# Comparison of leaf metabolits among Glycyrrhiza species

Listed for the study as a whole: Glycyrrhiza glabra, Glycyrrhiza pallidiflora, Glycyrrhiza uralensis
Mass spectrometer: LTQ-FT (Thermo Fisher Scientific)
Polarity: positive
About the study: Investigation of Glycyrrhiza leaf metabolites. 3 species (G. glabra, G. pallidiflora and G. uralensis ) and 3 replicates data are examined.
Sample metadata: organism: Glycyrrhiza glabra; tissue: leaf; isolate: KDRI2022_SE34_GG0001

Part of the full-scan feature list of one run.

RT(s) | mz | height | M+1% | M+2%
2364 | 571.181 | 6.0e4 | - | -
2364 | 606.219 | 5.6e4 | - | -
2364 | 929.513 | 4.3e4 | 58 | -
2364 | 611.174 | 3.9e4 | - | -
2366 | 841.423 | 8.7e4 | 45 | -
2366 | 381.206 | 5.2e4 | - | -
2366 | 363.196 | 4.6e4 | - | -
2366 | 496.306 | 4.0e4 | - | -
2366 | 416.244 | 3.5e4 | - | -
2368 | 399.217 | 8.2e4 | - | -
2368 | 554.170 | 4.0e4 | - | -
2368 | 357.118 | 3.5e4 | - | -
2368 | 708.381 | 3.0e4 | - | -
2369 | 339.120 | 1.4e5 | - | -
2369 | 751.207 | 7.0e4 | 50 | -
2371 | 713.260 | 8.9e4 | 40 | -
2371 | 340.123 | 5.6e4 | - | -
2372 | 695.249 | 8.0e4 | 44 | -
2372 | 732.735 | 2.6e4 | - | -
2374 | 342.141 | 3.2e4 | - | -
2375 | 700.291 | 8.8e4 | 55 | 12
2375 | 623.217 | 4.6e4 | 35 | -
2376 | 271.063 | 9.1e4 | - | -
2376 | 702.306 | 5.2e4 | 29 | -
2376 | 797.433 | 5.1e4 | 46 | -
2376 | 551.283 | 2.9e4 | - | -
2376 | 529.301 | 2.6e4 | - | -
2378 | 303.086 | 1.3e5 | 20 | -
2378 | 446.254 | 8.7e4 | 22 | -
2378 | 451.209 | 8.4e4 | 30 | -
2378 | 387.144 | 6.1e4 | 37 | -
2378 | 411.217 | 5.1e4 | 26 | -
2378 | 341.130 | 4.7e4 | 28 | -
2378 | 341.135 | 3.3e4 | - | -
2378 | 429.227 | 3.1e4 | - | -
2380 | 1067.541 | 9.5e4 | 56 | 21
2380 | 1045.488 | 7.6e4 | 62 | 16
2380 | 379.190 | 6.1e4 | 42 | -
2380 | 363.120 | 3.4e4 | - | -
2380 | 522.780 | 3.3e4 | 47 | -
